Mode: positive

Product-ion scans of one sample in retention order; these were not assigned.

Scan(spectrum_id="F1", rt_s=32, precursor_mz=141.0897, mz_values=[83.0488, 88.0211, 90.9461, 95.0794, 97.0639, 97.9774, 98.0621, 112.0407, 113.9643, 122.0194, 123.0790, 124.0382, 128.9468, 130.0268, 130.9673, 131.9717, 138.0616, 141.0899], intensity_values=[6, 5, 12, 8, 100, 5, 6, 8, 7, 11, 5, 11, 5, 6, 9, 10, 7, 33])

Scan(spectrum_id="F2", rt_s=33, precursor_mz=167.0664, mz_values=[103.0548, 105.0677, 115.0408, 119.0326, 120.0522, 120.0797, 121.0827, 131.0545, 136.9286, 149.0609, 151.0383, 155.0406, 159.0359, 162.0043, 167.0679], intensity_values=[6, 2, 3, 2, 2, 100, 9, 4, 3, 6, 4, 2, 2, 2, 14])

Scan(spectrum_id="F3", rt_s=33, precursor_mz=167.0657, mz_values=[93.0369, 93.0678, 97.0614, 103.0553, 106.0415, 107.0840, 109.0631, 119.8814, 120.0422, 120.0799, 121.0818, 125.9790, 126.0251, 137.0681, 149.0404, 149.0601, 152.0458, 155.0416], intensity_values=[3, 3, 4, 3, 2, 3, 4, 2, 5, 100, 10, 4, 4, 3, 2, 5, 5, 5])

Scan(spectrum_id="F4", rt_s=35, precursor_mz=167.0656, mz_values=[84.9590, 91.0554, 109.0658, 110.0495, 111.0816, 116.0311, 120.0805, 121.0829, 121.1001, 122.0675, 123.0815, 124.0468, 125.0584, 133.0336, 138.9941, 149.0511, 150.9887, 167.0668], intensity_values=[22, 5, 5, 6, 6, 7, 89, 19, 7, 8, 5, 6, 11, 5, 5, 6, 5, 100])

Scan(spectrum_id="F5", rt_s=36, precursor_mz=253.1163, mz_values=[121.0115, 121.0369, 123.0570, 134.0570, 139.0529, 153.0562, 159.0605, 160.0675, 162.0924, 171.0233, 176.1044, 179.1301, 186.9531, 195.1098, 197.0611, 207.0925, 235.1076, 253.1180], intensity_values=[9, 15, 9, 7, 14, 13, 10, 11, 8, 10, 7, 9, 7, 9, 14, 9, 53, 100])

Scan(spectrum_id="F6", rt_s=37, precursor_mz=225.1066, mz_values=[82.0666, 89.9309, 99.0477, 119.0543, 122.0964, 135.0780, 137.0796, 159.9684, 162.1008, 165.0530, 167.0946, 178.0870, 183.0315, 184.9327, 207.1020, 209.1461, 218.0566, 225.1076], intensity_values=[5, 6, 6, 10, 12, 7, 7, 5, 6, 7, 6, 5, 7, 7, 7, 6, 5, 100])

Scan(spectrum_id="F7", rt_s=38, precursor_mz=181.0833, mz_values=[79.0574, 99.0417, 113.9638, 121.0621, 123.0457, 123.0776, 125.0548, 135.0791, 139.9643, 141.9565, 145.0399, 157.9713, 159.9684, 159.9822, 166.1087, 170.9918, 172.0044, 181.0852], intensity_values=[13, 14, 12, 10, 12, 10, 11, 21, 11, 14, 11, 13, 14, 14, 11, 10, 10, 100])

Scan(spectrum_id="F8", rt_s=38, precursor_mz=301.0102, mz_values=[133.0301, 141.0673, 157.0830, 176.0859, 185.0846, 186.0868, 187.0938, 203.0549, 204.0311, 221.0581, 222.0599, 223.0534, 236.0093, 237.0838, 239.0910, 283.1039, 285.0956, 299.1396], intensity_values=[4, 4, 14, 4, 14, 28, 5, 6, 8, 100, 11, 19, 5, 4, 5, 6, 5, 7])

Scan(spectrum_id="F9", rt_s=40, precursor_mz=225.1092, mz_values=[93.0675, 97.0641, 132.0777, 137.0941, 141.9589, 153.9558, 167.0319, 172.9503, 181.0844, 181.1441, 183.0547, 184.0338, 191.0327, 200.9248, 201.0439, 206.0945, 215.0656, 225.1115], intensity_values=[9, 7, 7, 7, 9, 8, 6, 11, 7, 8, 6, 9, 11, 6, 6, 6, 7, 100])

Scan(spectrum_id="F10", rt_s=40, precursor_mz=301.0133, mz_values=[86.0961, 108.9996, 133.0734, 145.0981, 157.0835, 185.0803, 186.0876, 187.0935, 204.0333, 215.0230, 219.0565, 221.0581, 222.0628, 223.0490, 252.0914, 264.0953, 286.1705, 299.1424], intensity_values=[6, 5, 5, 5, 5, 14, 18, 14, 11, 5, 5, 100, 7, 12, 5, 6, 5, 9])

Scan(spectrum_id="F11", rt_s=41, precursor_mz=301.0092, mz_values=[157.0825, 170.0759, 174.0805, 182.0599, 185.0777, 186.0882, 187.0954, 205.0353, 206.0255, 219.0432, 221.0579, 222.0618, 223.0593, 270.9912, 281.1179, 282.0829, 284.1174, 299.1479], intensity_values=[11, 7, 5, 6, 12, 39, 5, 6, 7, 6, 100, 23, 12, 5, 5, 5, 5, 21])

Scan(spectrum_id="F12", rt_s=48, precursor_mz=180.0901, mz_values=[79.0552, 97.0971, 109.0617, 118.0447, 119.0459, 123.0169, 127.0509, 130.0477, 135.0564, 141.0264, 158.9724, 159.0644, 161.0645, 162.0779, 163.0094, 165.0467, 171.0843, 180.0885], intensity_values=[6, 9, 9, 20, 8, 10, 15, 9, 8, 11, 7, 7, 7, 12, 9, 7, 100, 32])

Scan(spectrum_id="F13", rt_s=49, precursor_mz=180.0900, mz_values=[83.0480, 86.0224, 96.0790, 118.0433, 124.0434, 125.0804, 134.9713, 139.9628, 143.1059, 155.0346, 157.9696, 159.0839, 159.9717, 162.0834, 168.0694, 170.0800, 171.0864, 180.0905], intensity_values=[6, 6, 5, 10, 6, 5, 6, 11, 6, 7, 5, 5, 6, 17, 6, 6, 100, 39])

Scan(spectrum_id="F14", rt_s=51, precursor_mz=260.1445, mz_values=[103.0647, 125.0956, 126.0923, 143.1064, 144.0836, 152.0739, 171.0848, 172.0534, 179.0813, 180.0902, 181.0524, 183.0976, 186.0758, 188.9889, 195.0611, 195.0923, 201.0934, 243.0309], intensity_values=[7, 12, 8, 75, 6, 6, 34, 6, 6, 100, 9, 10, 7, 6, 6, 5, 6, 32])

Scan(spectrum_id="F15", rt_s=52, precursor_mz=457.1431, mz_values=[97.0354, 123.0643, 136.9312, 139.0755, 181.0272, 235.0870, 243.0542, 279.0371, 295.0691, 295.1074, 297.0117, 297.0376, 297.1270, 299.1503, 311.1110, 314.9829, 315.0427, 457.1452], intensity_values=[9, 8, 11, 11, 13, 10, 9, 9, 13, 9, 22, 54, 21, 12, 10, 8, 100, 13])

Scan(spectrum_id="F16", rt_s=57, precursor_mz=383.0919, mz_values=[125.0930, 135.1107, 145.0474, 146.0589, 163.0589, 181.0831, 183.0992, 195.0591, 209.0788, 221.0435, 221.0766, 223.0919, 225.1094, 226.1132, 235.0571, 275.0675, 307.1049, 383.0964], intensity_values=[10, 10, 11, 21, 12, 22, 33, 12, 11, 10, 11, 42, 87, 20, 11, 12, 10, 100])

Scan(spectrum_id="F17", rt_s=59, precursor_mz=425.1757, mz_values=[139.0370, 177.1212, 181.0866, 183.0978, 207.0613, 225.1066, 226.1053, 253.0928, 265.1409, 267.1187, 269.1323, 290.1233, 291.0834, 292.0876, 311.0673, 334.9784, 409.0463, 425.1754], intensity_values=[11, 5, 7, 6, 9, 16, 11, 6, 9, 13, 8, 5, 20, 8, 5, 6, 7, 100])

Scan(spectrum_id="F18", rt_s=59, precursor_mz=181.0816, mz_values=[102.9590, 111.0779, 115.0232, 119.0845, 123.0811, 123.9673, 126.9717, 128.0119, 128.9748, 130.9632, 135.1118, 139.0501, 141.9585, 155.1171, 157.9715, 159.9654, 165.0868, 181.0831], intensity_values=[3, 3, 3, 4, 5, 3, 3, 4, 3, 3, 3, 3, 22, 3, 5, 8, 8, 100])

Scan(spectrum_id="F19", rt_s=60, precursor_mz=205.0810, mz_values=[99.0775, 106.9954, 146.0577, 147.0364, 147.0617, 151.1096, 159.0982, 163.0321, 163.0828, 165.0900, 171.0993, 186.0821, 188.0691, 189.0377, 189.0762, 189.1096, 193.0483, 205.0838], intensity_values=[8, 5, 15, 8, 5, 7, 7, 6, 4, 5, 5, 5, 100, 4, 14, 4, 5, 57])

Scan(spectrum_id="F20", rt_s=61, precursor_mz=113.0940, mz_values=[87.0445, 90.9435, 92.0046, 95.0487, 100.9411, 113.0957], intensity_values=[33, 100, 42, 32, 46, 61])

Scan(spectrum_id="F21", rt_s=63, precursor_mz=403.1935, mz_values=[133.0610, 135.1196, 144.0644, 147.0822, 149.0973, 151.0778, 155.0744, 163.1121, 189.0446, 213.0738, 215.0383, 223.1333, 224.1392, 241.1424, 242.1476, 303.0873, 307.1527, 403.1930], intensity_values=[6, 10, 8, 9, 7, 14, 8, 9, 7, 7, 7, 100, 12, 21, 8, 6, 7, 8])

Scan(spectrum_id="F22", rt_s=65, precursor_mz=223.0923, mz_values=[111.9653, 113.0602, 128.9619, 135.0432, 137.0796, 140.1051, 148.1069, 158.9644, 159.9681, 163.1142, 165.0303, 167.0628, 177.1275, 189.0540, 204.0869, 206.1138, 207.0945, 223.0939], intensity_values=[4, 4, 3, 3, 3, 4, 3, 4, 3, 3, 3, 4, 3, 3, 3, 4, 6, 100])

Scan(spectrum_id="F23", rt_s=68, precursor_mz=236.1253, mz_values=[74.9330, 123.0963, 137.0558, 143.0096, 145.0951, 152.0670, 161.0386, 168.9101, 187.0474, 194.9242, 199.0252, 202.1161, 206.1196, 211.9422, 215.0235, 219.0930, 233.0716, 236.1252], intensity_values=[7, 8, 8, 10, 11, 8, 10, 9, 8, 10, 8, 11, 8, 8, 8, 10, 7, 100])

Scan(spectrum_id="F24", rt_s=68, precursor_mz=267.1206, mz_values=[115.0365, 116.9800, 126.0562, 132.0826, 134.8960, 145.0599, 148.0285, 161.0887, 183.0885, 207.0633, 208.9798, 214.9154, 222.1672, 227.0091, 245.0126, 245.0409, 249.1105, 267.1200], intensity_values=[12, 12, 8, 8, 8, 9, 8, 8, 13, 9, 12, 8, 8, 17, 13, 8, 17, 100])

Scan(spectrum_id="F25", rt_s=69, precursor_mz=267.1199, mz_values=[106.0258, 119.0686, 136.9376, 143.0498, 165.1031, 168.9582, 172.9495, 174.0608, 184.9871, 207.0330, 207.1026, 215.0895, 242.9112, 243.0237, 251.0801, 251.1254, 265.1335, 267.1210], intensity_values=[7, 8, 10, 6, 7, 6, 6, 7, 10, 7, 7, 11, 7, 11, 8, 6, 9, 100])

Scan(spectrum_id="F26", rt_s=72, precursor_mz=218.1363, mz_values=[83.0508, 87.0456, 99.0415, 111.0791, 115.0387, 123.0794, 127.0778, 141.0922, 154.0612, 155.1045, 165.0906, 181.0917, 183.1004, 184.1031, 191.0604, 195.0399, 201.0308, 201.1093], intensity_values=[3, 4, 7, 8, 4, 6, 6, 6, 4, 5, 6, 5, 100, 11, 4, 5, 4, 5])

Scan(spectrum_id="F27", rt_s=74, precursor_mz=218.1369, mz_values=[85.0643, 96.0840, 99.0454, 100.0467, 103.0787, 105.0736, 115.0031, 125.0610, 137.0947, 141.0916, 154.9457, 155.1081, 165.0888, 181.0827, 181.1209, 183.0989, 184.1062, 201.1121], intensity_values=[4, 6, 8, 5, 4, 7, 4, 6, 5, 8, 4, 14, 12, 4, 6, 100, 6, 10])

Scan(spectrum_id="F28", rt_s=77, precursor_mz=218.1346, mz_values=[99.0435, 123.0821, 139.0728, 141.0874, 147.0491, 147.0703, 153.0265, 154.9365, 165.0887, 166.0869, 167.1086, 174.9918, 183.1005, 185.1122, 186.0288, 186.0540, 193.9983, 201.1116], intensity_values=[12, 9, 3, 5, 3, 3, 4, 4, 12, 5, 4, 3, 100, 4, 3, 4, 4, 18])

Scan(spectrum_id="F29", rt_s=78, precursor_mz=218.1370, mz_values=[99.0381, 107.0816, 125.0209, 141.0903, 154.9385, 155.1056, 156.0833, 165.0915, 172.9477, 183.1002, 184.1194, 185.1140, 189.0068, 196.0638, 199.0951, 200.0565, 201.1092, 218.1381], intensity_values=[4, 4, 4, 12, 5, 9, 4, 12, 6, 100, 4, 5, 4, 5, 7, 5, 9, 5])

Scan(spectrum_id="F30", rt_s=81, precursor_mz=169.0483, mz_values=[81.0510, 93.0695, 95.0486, 108.0888, 109.0262, 109.0621, 123.0785, 124.0809, 126.0280, 126.1014, 128.9822, 140.0019, 140.0741, 141.0540, 142.9970, 147.0482, 151.0369, 169.0506], intensity_values=[7, 7, 9, 7, 9, 17, 13, 11, 11, 7, 7, 10, 7, 15, 7, 7, 7, 100])

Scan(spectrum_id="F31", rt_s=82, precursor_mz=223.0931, mz_values=[85.0650, 115.0526, 123.0801, 130.0276, 138.0972, 141.9526, 149.0960, 151.0342, 182.9795, 184.0732, 198.0218, 199.0031, 203.0576, 205.0845, 207.1030, 214.0658, 219.0352, 223.0929], intensity_values=[1, 1, 1, 1, 1, 1, 1, 1, 1, 1, 1, 1, 1, 1, 1, 1, 1, 100])

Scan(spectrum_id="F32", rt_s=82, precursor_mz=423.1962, mz_values=[123.0436, 123.0575, 139.0376, 165.0525, 207.0642, 207.0965, 212.1018, 221.0784, 223.0514, 223.0935, 224.0956, 225.0740, 225.1089, 226.1131, 280.8384, 291.0910, 341.0843, 421.6579], intensity_values=[4, 3, 10, 7, 7, 4, 2, 4, 5, 100, 13, 4, 43, 5, 2, 9, 3, 3])

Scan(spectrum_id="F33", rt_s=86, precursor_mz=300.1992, mz_values=[100.0747, 101.0592, 133.0859, 141.0884, 144.1012, 149.0434, 157.0842, 169.0477, 177.1059, 178.1143, 224.1240, 241.0197, 257.2471, 265.1539, 276.0332, 281.1404, 283.0255, 283.1769], intensity_values=[11, 10, 30, 10, 11, 12, 11, 15, 10, 11, 12, 10, 13, 13, 12, 17, 10, 100])

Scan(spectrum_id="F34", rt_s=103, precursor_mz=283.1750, mz_values=[81.0676, 87.0423, 89.0590, 95.0786, 133.0848, 134.0889, 135.0893, 177.1116, 187.1147, 195.1238, 195.1510, 210.0647, 221.1364, 230.1514, 239.1515, 243.0515, 265.1360, 281.1387], intensity_values=[8, 8, 82, 9, 100, 25, 12, 52, 8, 14, 9, 9, 10, 9, 17, 8, 8, 11])

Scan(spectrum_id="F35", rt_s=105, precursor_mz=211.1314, mz_values=[81.0332, 99.0439, 109.0740, 118.0265, 119.0818, 123.0424, 129.0898, 140.0456, 149.0573, 150.0635, 151.1064, 153.0896, 167.1221, 169.1222, 170.1277, 187.1223, 188.0496, 199.9098], intensity_values=[39, 90, 54, 39, 61, 42, 41, 39, 88, 39, 46, 71, 39, 100, 59, 44, 64, 47])

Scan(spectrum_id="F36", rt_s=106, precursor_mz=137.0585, mz_values=[114.0238, 121.0634, 122.0257, 124.0514, 137.0573], intensity_values=[8, 5, 8, 8, 100])

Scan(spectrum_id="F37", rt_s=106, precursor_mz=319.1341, mz_values=[97.0282, 110.0725, 113.0696, 149.0113, 158.0982, 170.0768, 185.0801, 186.1211, 200.1005, 205.1292, 213.0187, 267.1508, 271.0201, 290.9420, 300.1955, 301.1910, 317.0492, 319.1356], intensity_values=[7, 7, 11, 11, 7, 13, 8, 9, 22, 7, 8, 11, 8, 9, 12, 15, 8, 100])

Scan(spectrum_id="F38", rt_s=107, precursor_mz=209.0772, mz_values=[99.0431, 135.0486, 135.0889, 136.0725, 137.1007, 139.0009, 148.1225, 150.0897, 151.1107, 153.0172, 160.0494, 167.0640, 168.0699, 169.1203, 190.1052, 196.0735, 200.0816, 209.0757], intensity_values=[6, 13, 9, 8, 9, 6, 7, 7, 6, 7, 6, 6, 6, 7, 6, 8, 8, 100])

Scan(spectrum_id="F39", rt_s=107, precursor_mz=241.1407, mz_values=[97.0613, 99.0417, 116.9602, 122.1020, 125.0949, 125.1230, 133.0695, 138.0516, 143.0648, 144.0571, 152.0600, 184.0724, 185.0814, 195.1371, 197.0802, 199.0495, 207.1342, 241.1404], intensity_values=[7, 13, 7, 8, 10, 9, 11, 11, 9, 9, 7, 13, 15, 10, 10, 8, 9, 100])

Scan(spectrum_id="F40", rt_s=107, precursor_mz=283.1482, mz_values=[100.0373, 143.0379, 159.0034, 169.0910, 181.1184, 184.0597, 190.0656, 194.1303, 199.0518, 223.1337, 238.0476, 239.1387, 243.0103, 259.0329, 264.2048, 267.1514, 281.1380, 283.1502], intensity_values=[8, 8, 8, 10, 8, 9, 9, 9, 8, 13, 7, 10, 7, 11, 9, 12, 11, 100])

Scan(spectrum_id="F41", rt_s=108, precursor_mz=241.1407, mz_values=[93.0307, 100.9370, 111.0397, 119.0797, 130.0486, 141.0636, 153.0888, 155.0646, 165.0526, 183.1042, 194.0286, 195.1369, 201.1046, 216.9202, 223.1310, 225.1451, 235.0479, 241.1373], intensity_values=[5, 6, 6, 5, 8, 7, 5, 7, 5, 14, 6, 5, 7, 5, 7, 7, 6, 100])

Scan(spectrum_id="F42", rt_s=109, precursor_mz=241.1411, mz_values=[95.0498, 99.0440, 114.9764, 116.9742, 148.9829, 154.0745, 171.0337, 175.9980, 181.0499, 182.1210, 185.0831, 203.0580, 215.0364, 223.1045, 223.1271, 225.0400, 231.0853, 241.1397], intensity_values=[12, 8, 5, 7, 7, 7, 7, 6, 8, 6, 10, 9, 7, 9, 6, 6, 7, 100])

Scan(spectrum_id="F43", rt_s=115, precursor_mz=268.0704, mz_values=[121.0388, 131.9702, 137.0585, 150.0909, 151.1128, 153.0559, 169.0495, 170.0016, 185.0784, 198.0446, 208.1448, 208.9630, 210.9034, 216.1038, 223.0506, 249.1191, 251.1000, 251.1264], intensity_values=[72, 61, 44, 46, 56, 51, 51, 51, 96, 53, 42, 42, 63, 42, 54, 74, 100, 93])

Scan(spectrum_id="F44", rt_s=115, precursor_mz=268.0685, mz_values=[99.0430, 101.0634, 110.0602, 113.9563, 115.0348, 123.0421, 123.0637, 125.0588, 155.0790, 170.0599, 173.0952, 183.0877, 185.0792, 191.0755, 209.1241, 211.0540, 213.0436, 235.0776], intensity_values=[49, 54, 64, 49, 64, 43, 43, 43, 43, 48, 46, 45, 100, 60, 64, 48, 49, 46])

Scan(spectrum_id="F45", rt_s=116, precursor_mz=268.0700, mz_values=[87.0461, 128.0388, 135.0476, 135.0750, 150.0613, 163.0834, 167.1081, 172.0087, 179.0649, 185.0849, 195.9225, 209.1121, 210.9666, 223.0856, 228.0961, 244.0604, 244.9093, 259.0688], intensity_values=[28, 29, 32, 45, 25, 26, 25, 33, 31, 100, 28, 48, 33, 30, 26, 29, 38, 40])

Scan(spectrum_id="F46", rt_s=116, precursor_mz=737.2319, mz_values=[185.0789, 204.9997, 233.0963, 249.0359, 257.0807, 268.0749, 401.1200, 406.1559, 475.0377, 498.1468, 498.6510, 499.1458, 499.6024, 500.1349, 501.1557, 517.1205, 533.0880, 549.7394], intensity_values=[16, 8, 8, 13, 9, 8, 8, 10, 8, 100, 35, 10, 9, 14, 19, 18, 8, 9])

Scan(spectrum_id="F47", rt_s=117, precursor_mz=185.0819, mz_values=[105.0646, 110.0362, 123.0787, 125.0587, 127.0380, 138.1015, 139.0379, 140.0439, 142.9597, 151.0738, 153.0535, 154.0623, 159.9622, 163.0893, 169.0848, 170.0685, 172.0580, 185.0799], intensity_values=[3, 3, 6, 13, 6, 3, 3, 3, 4, 8, 64, 26, 3, 3, 7, 4, 4, 100])

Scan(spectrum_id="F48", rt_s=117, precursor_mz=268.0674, mz_values=[109.1049, 111.0737, 125.0581, 132.9571, 143.0844, 152.0738, 155.0847, 185.0783, 201.0365, 209.0799, 209.1277, 210.0751, 220.9727, 223.0940, 237.0885, 240.9765, 249.1161, 251.1695], intensity_values=[29, 34, 46, 49, 25, 26, 25, 100, 26, 36, 28, 29, 26, 27, 27, 28, 41, 27])

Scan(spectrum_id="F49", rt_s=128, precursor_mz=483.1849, mz_values=[178.0539, 184.0692, 195.0399, 209.0787, 223.0931, 241.1424, 267.1606, 282.1376, 283.1510, 295.0728, 295.1221, 295.1508, 297.1349, 317.0895, 321.1276, 396.2253, 467.1963, 483.1845], intensity_values=[5, 5, 5, 6, 5, 25, 6, 6, 9, 5, 8, 6, 6, 7, 5, 5, 5, 100])

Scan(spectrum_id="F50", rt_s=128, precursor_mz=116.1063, mz_values=[90.9466, 116.1066], intensity_values=[6, 100])

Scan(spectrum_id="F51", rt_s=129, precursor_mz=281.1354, mz_values=[87.0486, 95.0526, 110.0647, 123.0449, 126.0928, 139.0755, 143.0722, 149.0992, 164.0679, 179.1006, 205.1175, 216.0570, 239.9300, 252.9348, 257.0395, 259.0262, 265.1170, 281.1357], intensity_values=[3, 3, 3, 4, 2, 3, 3, 3, 3, 3, 4, 3, 3, 3, 2, 8, 7, 100])

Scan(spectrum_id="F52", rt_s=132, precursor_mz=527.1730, mz_values=[97.0662, 156.0112, 198.1150, 220.0703, 269.1004, 269.1374, 271.0327, 273.0298, 281.1017, 281.1311, 282.1395, 283.1485, 325.1673, 329.0859, 408.8291, 466.1773, 510.1370, 527.1764], intensity_values=[8, 10, 6, 8, 6, 15, 35, 11, 7, 11, 6, 24, 8, 14, 7, 6, 7, 100])

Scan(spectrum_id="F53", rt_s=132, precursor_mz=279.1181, mz_values=[107.0859, 123.0878, 133.1014, 136.0753, 136.9227, 149.0982, 151.0723, 159.0791, 181.0480, 181.0874, 194.1171, 217.0094, 220.1317, 223.0069, 236.9923, 251.1222, 277.1397, 279.1169], intensity_values=[19, 10, 13, 15, 17, 11, 10, 16, 10, 14, 10, 13, 10, 10, 14, 19, 15, 100])

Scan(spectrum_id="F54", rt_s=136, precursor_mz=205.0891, mz_values=[88.0389, 93.0692, 112.9913, 121.0358, 123.0809, 147.0456, 156.0423, 161.0634, 169.1214, 174.1036, 177.0374, 177.0604, 179.1923, 182.0846, 183.0818, 194.0859, 195.0938, 205.0899], intensity_values=[4, 5, 5, 5, 9, 6, 5, 10, 5, 6, 7, 7, 5, 8, 12, 5, 5, 100])

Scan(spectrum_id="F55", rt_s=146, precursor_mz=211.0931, mz_values=[85.0270, 99.0432, 111.1176, 117.0675, 119.0899, 136.0815, 137.0680, 155.1106, 163.0725, 165.1245, 167.0686, 167.0918, 178.0542, 193.1217, 195.0957, 196.0754, 201.0961, 211.0921], intensity_values=[13, 12, 9, 9, 10, 8, 11, 16, 8, 10, 17, 7, 10, 15, 9, 8, 9, 100])

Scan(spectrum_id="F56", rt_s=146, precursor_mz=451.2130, mz_values=[132.9746, 163.0753, 197.0824, 206.9562, 207.0921, 209.0824, 211.1349, 225.1173, 265.1452, 266.1413, 267.1527, 279.1199, 285.0773, 291.1166, 297.1042, 330.1163, 393.2072, 451.2137], intensity_values=[3, 5, 3, 5, 3, 3, 3, 4, 11, 4, 9, 3, 4, 5, 3, 3, 11, 100])

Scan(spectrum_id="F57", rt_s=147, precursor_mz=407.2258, mz_values=[120.9550, 148.9539, 151.0724, 153.0893, 178.9633, 181.0483, 203.0327, 206.9566, 207.0914, 221.0426, 239.0638, 247.0226, 289.0097, 304.0187, 307.0417, 331.1547, 390.1873, 407.2235], intensity_values=[2, 7, 2, 3, 4, 5, 3, 14, 2, 3, 2, 4, 2, 2, 5, 3, 2, 100])

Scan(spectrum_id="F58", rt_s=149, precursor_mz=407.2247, mz_values=[116.0897, 151.0772, 153.0480, 163.0685, 163.1184, 169.0582, 208.9932, 213.0950, 217.0757, 220.0915, 223.0962, 233.0494, 251.1047, 277.2130, 290.1239, 345.1353, 371.1559, 407.2212], intensity_values=[3, 4, 4, 3, 3, 3, 3, 3, 3, 4, 3, 4, 5, 4, 4, 3, 4, 100])

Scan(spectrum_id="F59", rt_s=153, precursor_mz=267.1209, mz_values=[129.0685, 131.0819, 133.0629, 141.0679, 159.0785, 161.0975, 171.0819, 187.0758, 189.0880, 204.0785, 219.0989, 221.1191, 231.1010, 249.1110, 250.1145, 251.1173, 265.1370, 267.1210], intensity_values=[4, 5, 3, 4, 8, 4, 3, 9, 4, 5, 5, 3, 5, 100, 18, 3, 3, 7])

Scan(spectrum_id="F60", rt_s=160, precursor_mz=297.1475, mz_values=[125.0945, 130.0871, 191.0841, 203.0895, 211.0734, 219.0797, 221.0919, 223.0734, 225.0833, 233.0960, 237.0884, 239.1050, 251.1385, 261.1176, 279.1368, 280.1368, 295.1500, 297.1455], intensity_values=[17, 13, 13, 13, 43, 20, 18, 39, 13, 22, 100, 13, 13, 17, 97, 20, 46, 71])

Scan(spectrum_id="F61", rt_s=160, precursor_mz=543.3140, mz_values=[123.0400, 124.0449, 137.0564, 181.0482, 277.0968, 281.1349, 283.1498, 284.1553, 299.1513, 307.1508, 343.1070, 346.0720, 351.1277, 389.1136, 534.0953, 540.2707, 541.1915, 541.2811], intensity_values=[42, 6, 7, 49, 6, 15, 100, 8, 6, 6, 6, 7, 7, 6, 6, 11, 9, 16])

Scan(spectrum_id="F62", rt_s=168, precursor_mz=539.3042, mz_values=[137.0590, 163.0775, 181.0488, 197.0781, 219.0977, 227.0927, 267.1538, 268.1566, 292.1499, 293.1347, 295.1484, 297.1314, 316.1067, 327.1458, 536.2171, 537.2571, 537.3150, 539.3032], intensity_values=[3, 2, 10, 2, 1, 2, 16, 4, 1, 5, 2, 1, 1, 1, 1, 2, 2, 100])

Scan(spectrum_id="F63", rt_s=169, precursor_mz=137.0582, mz_values=[81.0352, 111.1160, 121.0631, 122.0369, 126.0426, 137.0590], intensity_values=[7, 4, 4, 11, 6, 100])

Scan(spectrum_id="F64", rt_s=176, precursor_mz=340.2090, mz_values=[80.0527, 89.0587, 102.0676, 111.0706, 124.0797, 133.0849, 139.0713, 146.0912, 153.0922, 155.0999, 168.1062, 177.1116, 178.1104, 192.0229, 199.1251, 221.1352, 267.1560, 282.1248], intensity_values=[26, 100, 17, 10, 21, 87, 11, 16, 9, 33, 13, 34, 11, 10, 13, 13, 13, 10])

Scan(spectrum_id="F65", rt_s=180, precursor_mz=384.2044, mz_values=[89.0586, 131.0826, 133.0877, 144.0755, 166.0933, 177.1106, 210.1146, 251.0789, 263.0805, 267.1228, 325.1825, 350.1924, 365.2376, 373.7154, 381.6900, 382.2023, 382.6999, 384.2047], intensity_values=[5, 3, 4, 3, 4, 3, 4, 3, 3, 3, 3, 3, 3, 4, 3, 6, 3, 100])

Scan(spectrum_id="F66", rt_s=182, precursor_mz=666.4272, mz_values=[89.0604, 123.0464, 145.0489, 167.0671, 325.1988, 335.1804, 339.1788, 351.1759, 351.2133, 353.1924, 361.1094, 365.1979, 367.2079, 400.1502, 407.1727, 409.2142, 649.3968, 666.4205], intensity_values=[39, 12, 13, 13, 14, 26, 20, 34, 33, 28, 18, 22, 46, 15, 15, 17, 17, 100])

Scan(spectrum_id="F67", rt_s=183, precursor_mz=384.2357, mz_values=[80.0544, 87.0419, 89.0592, 99.0432, 102.0671, 124.0800, 133.0847, 146.0934, 155.0991, 164.1057, 168.1090, 175.0949, 177.1114, 199.1213, 221.1390, 365.1969, 382.1865, 384.2352], intensity_values=[16, 5, 100, 6, 30, 23, 92, 19, 54, 8, 6, 6, 52, 16, 16, 6, 6, 7])

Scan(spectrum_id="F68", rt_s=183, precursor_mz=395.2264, mz_values=[89.0587, 133.0846, 144.0744, 146.0942, 149.1338, 155.0962, 164.0847, 166.0890, 177.1124, 188.1008, 210.1156, 221.1372, 232.1297, 262.1542, 377.2668, 378.2113, 393.1925, 393.2462], intensity_values=[100, 75, 45, 15, 9, 16, 10, 69, 39, 57, 18, 42, 18, 24, 9, 12, 30, 14])

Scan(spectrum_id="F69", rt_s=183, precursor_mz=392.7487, mz_values=[89.0595, 124.0790, 133.0853, 134.0873, 144.0756, 151.0700, 155.0969, 166.0884, 177.1106, 184.0728, 199.1244, 210.1170, 221.1416, 222.1372, 262.1547, 263.1558, 384.2416, 391.2011], intensity_values=[100, 18, 68, 16, 51, 16, 28, 39, 46, 14, 16, 26, 46, 19, 63, 16, 29, 17])

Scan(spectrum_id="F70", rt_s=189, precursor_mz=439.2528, mz_values=[80.0561, 89.0587, 123.0793, 133.0845, 144.0752, 155.0980, 166.0914, 177.1107, 188.1030, 199.1219, 210.1131, 221.1367, 232.1296, 243.1582, 247.0908, 303.1456, 358.1008, 437.2484], intensity_values=[9, 94, 10, 100, 42, 19, 33, 55, 40, 29, 25, 33, 9, 13, 14, 10, 10, 46])

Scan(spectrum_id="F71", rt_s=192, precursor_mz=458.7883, mz_values=[89.0590, 117.0875, 124.0803, 133.0841, 144.0756, 155.0980, 166.0886, 177.1104, 188.1007, 199.1258, 210.1209, 221.1380, 232.1281, 265.1659, 450.2787, 456.2374, 457.1642, 457.2224], intensity_values=[100, 12, 19, 99, 36, 37, 24, 57, 32, 33, 25, 57, 17, 14, 16, 17, 13, 12])

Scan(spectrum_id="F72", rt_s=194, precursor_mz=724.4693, mz_values=[89.0590, 133.0847, 173.1351, 181.0418, 235.0941, 335.1851, 351.1803, 353.2256, 367.2042, 381.2215, 383.2053, 393.1932, 393.2217, 407.2042, 409.2157, 707.4289, 708.4456, 724.4623], intensity_values=[13, 24, 13, 15, 12, 13, 19, 13, 28, 12, 12, 17, 15, 13, 18, 15, 15, 100])

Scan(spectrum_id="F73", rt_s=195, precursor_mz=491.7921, mz_values=[89.0606, 133.0857, 144.0768, 166.0908, 177.1144, 188.1036, 210.1163, 221.1363, 232.1302, 243.1567, 252.1680, 254.1415, 472.2859, 483.2813, 483.7782, 484.2749, 489.2518, 490.2780], intensity_values=[56, 100, 42, 36, 72, 58, 35, 18, 49, 21, 17, 49, 22, 72, 44, 17, 29, 16])

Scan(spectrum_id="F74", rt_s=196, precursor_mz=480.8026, mz_values=[89.0583, 111.0783, 123.0442, 133.0852, 144.0729, 155.1003, 166.0861, 175.1013, 177.1111, 188.1005, 199.1283, 221.0805, 221.1389, 463.2621, 478.2191, 478.2647, 479.2288, 479.2656], intensity_values=[63, 13, 13, 81, 14, 14, 21, 17, 100, 23, 29, 14, 22, 14, 16, 13, 35, 37])
